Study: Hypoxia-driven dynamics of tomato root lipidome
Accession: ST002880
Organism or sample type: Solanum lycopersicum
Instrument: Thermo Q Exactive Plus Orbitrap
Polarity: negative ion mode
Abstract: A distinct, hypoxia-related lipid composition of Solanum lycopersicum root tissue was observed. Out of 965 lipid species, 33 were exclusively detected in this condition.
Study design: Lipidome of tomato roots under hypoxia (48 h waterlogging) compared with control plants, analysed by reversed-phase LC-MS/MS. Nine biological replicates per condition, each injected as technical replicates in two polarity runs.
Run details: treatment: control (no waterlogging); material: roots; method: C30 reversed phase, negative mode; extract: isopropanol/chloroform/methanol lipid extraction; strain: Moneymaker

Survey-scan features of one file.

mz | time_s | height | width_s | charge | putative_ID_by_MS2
100.932 | 215 | 1.9e6 | 10 | - |
132.922 | 217 | 3.1e6 | 3 | - |
132.922 | 222 | 3.6e6 | 5 | - |
142.928 | 223 | 5.9e5 | 5 | - |
113.925 | 223 | 5.3e5 | 9 | - |
142.928 | 227 | 5.7e5 | 10 | - |
113.925 | 227 | 5.4e5 | 5 | - |
132.922 | 235 | 3.1e6 | 3 | - |
116.920 | 237 | 8.9e5 | 2 | - |
132.922 | 240 | 3.3e6 | 9 | - |
113.925 | 240 | 5.1e5 | 8 | - |
149.936 | 242 | 5.8e5 | 11 | - |
142.928 | 242 | 5.5e5 | 6 | - |
116.920 | 247 | 8.8e5 | 3 | - |
142.928 | 257 | 5.4e5 | 16 | - |
149.936 | 258 | 5.8e5 | 12 | - |
132.922 | 258 | 3.2e6 | 16 | - |
132.922 | 269 | 3.1e6 | 4 | - |
149.936 | 269 | 6.0e5 | 17 | - |
142.928 | 269 | 5.6e5 | 7 | - |
142.928 | 273 | 5.7e5 | 5 | - |
134.893 | 273 | 5.3e5 | 7 | - |
132.922 | 277 | 3.5e6 | 9 | - |
118.923 | 277 | 6.6e5 | 12 | - |
142.928 | 277 | 5.7e5 | 3 | - |
132.922 | 280 | 3.7e6 | 8 | - |
142.928 | 280 | 6.2e5 | 5 | - |
113.925 | 288 | 5.6e5 | 25 | - |
100.932 | 292 | 2.3e6 | 5 | - |
149.936 | 292 | 6.3e5 | 30 | - |
118.923 | 292 | 5.6e5 | 12 | - |
142.928 | 292 | 5.5e5 | 4 | - |
158.974 | 295 | 9.6e6 | 24 | - |
132.922 | 295 | 3.7e6 | 11 | - |
159.975 | 295 | 1.1e6 | 24 | 1 |
424.156 | 295 | 7.6e5 | 21 | - |
132.922 | 302 | 3.5e6 | 9 | - |
100.932 | 302 | 2.3e6 | 15 | - |
258.901 | 302 | 6.3e5 | 317 | - |
142.928 | 302 | 5.9e5 | 10 | 1 |
118.923 | 303 | 6.4e5 | 16 | - |
116.920 | 305 | 1.1e6 | 3 | - |
132.922 | 309 | 3.8e6 | 20 | - |
113.925 | 309 | 5.3e5 | 2 | - |
116.927 | 309 | 5.5e6 | 268 | - |
145.922 | 309 | 1.4e6 | 121 | - |
116.920 | 309 | 1.3e6 | 42 | 1 |
142.928 | 309 | 5.8e5 | 7 | - |
100.932 | 311 | 2.4e6 | 5 | - |
117.935 | 311 | 5.5e5 | 8 | - |
100.932 | 312 | 2.0e6 | 4 | - |
113.925 | 312 | 5.4e5 | 11 | - |
142.928 | 314 | 5.5e5 | 22 | 1 |
149.936 | 322 | 5.6e5 | 26 | - |
117.935 | 323 | 5.1e5 | 12 | - |
132.922 | 339 | 3.2e6 | 13 | - |
132.922 | 347 | 3.5e6 | 10 | - |
118.923 | 347 | 6.1e5 | 32 | - |
142.928 | 347 | 5.3e5 | 15 | - |
116.920 | 347 | 9.3e5 | 2 | - |
132.922 | 352 | 3.1e6 | 5 | - |
132.922 | 362 | 3.0e6 | 15 | - |
149.936 | 362 | 5.3e5 | 37 | - |
116.920 | 366 | 8.3e5 | 4 | - |
158.974 | 370 | 1.0e7 | 23 | 1 |
400.156 | 370 | 1.4e6 | 19 | 1 |
159.975 | 370 | 1.1e6 | 23 | 1 |
355.158 | 370 | 6.8e5 | 18 | 1 |
156.980 | 370 | 5.2e5 | 22 | 1 |
149.936 | 370 | 5.1e5 | 12 | - |
100.932 | 372 | 1.7e6 | 6 | - |
226.978 | 372 | 5.6e5 | 22 | - |
132.922 | 378 | 3.0e6 | 34 | - |
100.932 | 380 | 1.7e6 | 8 | - |
100.932 | 383 | 1.9e6 | 35 | - |
149.936 | 383 | 5.1e5 | 36 | - |
426.172 | 386 | 5.5e5 | 17 | 1 |
118.923 | 398 | 5.4e5 | 15 | - |
116.920 | 404 | 7.6e5 | 3 | - |
116.920 | 406 | 8.4e5 | 2 | - |
132.922 | 410 | 2.8e6 | 2 | - |
116.920 | 418 | 7.8e5 | 3 | - |
132.922 | 419 | 3.0e6 | 13 | - |
116.920 | 422 | 7.6e5 | 3 | - |
132.922 | 429 | 2.8e6 | 9 | - |
100.932 | 437 | 1.8e6 | 22 | - |
100.932 | 440 | 2.0e6 | 4 | - |
118.923 | 442 | 5.1e5 | 26 | - |
117.935 | 445 | 5.9e5 | 12 | - |
117.935 | 449 | 6.1e5 | 2 | - |
118.923 | 450 | 5.1e5 | 7 | - |
117.935 | 451 | 5.3e5 | 2 | - |
117.935 | 453 | 5.8e5 | 3 | - |
100.932 | 454 | 1.9e6 | 3 | - |
100.932 | 455 | 2.1e6 | 47 | - |
132.922 | 455 | 3.4e6 | 39 | 1 |
117.935 | 458 | 5.4e5 | 24 | - |
118.923 | 462 | 5.1e5 | 10 | - |
212.910 | 472 | 9.7e5 | 384 | - |
115.919 | 480 | 8.8e6 | 82 | - |
132.922 | 480 | 3.0e6 | 17 | - |
117.935 | 484 | 5.5e5 | 24 | - |
226.978 | 489 | 6.0e5 | 17 | - |
132.922 | 493 | 2.5e6 | 9 | - |
116.920 | 499 | 6.9e5 | 3 | - |
132.922 | 515 | 2.5e6 | 19 | - |
117.935 | 516 | 5.1e5 | 19 | - |
116.920 | 517 | 8.5e5 | 3 | - |
132.922 | 518 | 2.7e6 | 4 | - |
100.932 | 522 | 1.6e6 | 13 | - |
132.922 | 525 | 2.5e6 | 13 | 1 |
536.372 | 525 | 2.3e6 | 8 | 1 | LPE 22:0, C27H56NO7P [M-H]-
736.492 | 526 | 9.9e5 | 6 | 1 | C41H72NO8P [M-H]-
789.479 | 526 | 6.1e5 | 6 | 1 |
187.097 | 526 | 5.3e5 | 4 | 1 |
409.311 | 527 | 3.3e6 | 11 | 1 |
212.910 | 531 | 9.0e5 | 46 | - |
116.920 | 533 | 6.7e5 | 3 | - |
100.932 | 536 | 1.7e6 | 12 | - |
116.919 | 539 | 9.5e5 | 27 | - |
132.922 | 540 | 2.8e6 | 12 | - |
226.978 | 540 | 6.4e5 | 46 | - |
117.935 | 540 | 5.2e5 | 5 | - |
100.932 | 547 | 1.4e6 | 3 | - |
132.922 | 548 | 2.2e6 | 3 | - |
132.922 | 550 | 2.4e6 | 2 | - |
132.922 | 556 | 2.5e6 | 8 | - |
100.932 | 556 | 1.6e6 | 11 | - |
791.495 | 557 | 9.8e5 | 5 | 1 |
112.984 | 559 | 2.2e7 | 182 | 1 |
822.529 | 572 | 6.0e6 | 14 | 1 | PC 36:6, C44H76NO8P [M+HCOO]-
626.425 | 575 | 5.0e5 | 13 | 1 |
158.974 | 575 | 3.8e6 | 10 | - |
558.437 | 575 | 5.7e5 | 5 | 1 |
981.579 | 575 | 3.0e6 | 7 | 1 |
855.503 | 577 | 1.2e6 | 6 | 1 | PI 36:5, C45H77O13P [M-H]-
738.508 | 582 | 1.9e6 | 6 | 1 |
550.388 | 584 | 6.3e5 | 10 | 1 | LPE 23:0, C28H58NO7P [M-H]-
116.919 | 584 | 6.0e5 | 9 | - |
734.477 | 592 | 6.0e6 | 6 | 1 |
355.322 | 593 | 1.1e6 | 7 | 1 |
116.920 | 593 | 5.5e5 | 2 | - |
116.920 | 597 | 6.3e5 | 3 | 1 |
144.922 | 601 | 6.3e6 | 45 | 1 |
212.910 | 601 | 8.3e5 | 42 | - |
116.919 | 601 | 8.0e5 | 10 | - |
189.920 | 601 | 6.4e5 | 45 | - |
226.978 | 601 | 5.9e5 | 25 | 1 |
115.919 | 602 | 6.8e6 | 46 | 1 |
116.927 | 602 | 3.6e6 | 46 | - |
132.922 | 602 | 2.3e6 | 41 | - |
767.487 | 602 | 7.0e5 | 6 | 1 | PG 36:5, C42H73O10P [M-H]-
116.920 | 602 | 6.5e5 | 3 | - |
116.920 | 607 | 6.5e5 | 3 | - |
798.529 | 608 | 5.9e5 | 15 | - |
145.922 | 610 | 7.1e5 | 45 | 1 |
159.975 | 614 | 7.6e5 | 46 | 1 |
158.974 | 615 | 6.7e6 | 44 | 1 |
100.932 | 616 | 1.4e6 | 46 | - |
786.529 | 632 | 5.3e5 | 17 | 1 |
824.545 | 634 | 1.4e7 | 16 | 1 | PC 36:5, C44H78NO8P [M+HCOO]-
819.527 | 637 | 3.4e6 | 7 | 1 |
831.503 | 638 | 6.5e6 | 7 | 1 | PI 34:3, C43H77O13P [M-H]-
857.518 | 638 | 1.4e6 | 8 | 1 |
983.595 | 638 | 5.1e5 | 7 | 1 |
100.932 | 640 | 6.0e5 | 5 | - |
693.450 | 643 | 8.1e5 | 10 | 1 |
564.403 | 644 | 1.1e6 | 6 | 1 |
132.922 | 645 | 1.1e6 | 8 | - |
808.513 | 646 | 9.9e5 | 7 | 1 |
736.492 | 658 | 1.4e7 | 15 | 1 | PE 36:5, C41H72NO8P [M-H]-
132.922 | 662 | 1.2e6 | 12 | - |
158.974 | 665 | 5.2e6 | 27 | - |
743.487 | 666 | 2.3e6 | 10 | 1 | PG 34:3, C40H73O10P [M-H]-
132.922 | 667 | 1.4e6 | 3 | - |
132.922 | 670 | 1.7e6 | 3 | - |
826.530 | 672 | 1.3e6 | 12 | 1 |
873.522 | 673 | 9.0e5 | 14 | 1 |
758.542 | 674 | 1.5e7 | 8 | 1 | C41H76NO11-
872.519 | 674 | 1.5e6 | 18 | - |
712.534 | 674 | 8.1e5 | 8 | 1 |
775.532 | 674 | 6.8e5 | 17 | 1 |
845.518 | 676 | 1.6e6 | 9 | 1 | PI 35:3, C44H79O13P [M-H]-
158.974 | 679 | 7.9e6 | 23 | 1 |
132.922 | 679 | 1.9e6 | 5 | - |
100.932 | 679 | 1.2e6 | 27 | - |
159.974 | 679 | 8.8e5 | 27 | 1 |
116.920 | 679 | 5.9e5 | 4 | - |
686.477 | 681 | 5.3e5 | 14 | 1 |
145.922 | 682 | 5.6e5 | 23 | 1 |
144.922 | 684 | 4.6e6 | 27 | - |
116.927 | 684 | 3.0e6 | 27 | - |
132.922 | 684 | 1.8e6 | 8 | - |
115.919 | 685 | 5.6e6 | 27 | 1 |
212.910 | 685 | 6.2e5 | 9 | - |
116.919 | 685 | 6.2e5 | 9 | 1 |
788.545 | 701 | 8.8e5 | 16 | 1 | PC 33:2, C41H78NO8P [M+HCOO]-
826.560 | 702 | 1.6e7 | 15 | 1 |
811.533 | 703 | 5.1e5 | 6 | 1 |
757.502 | 703 | 1.0e6 | 5 | 1 |
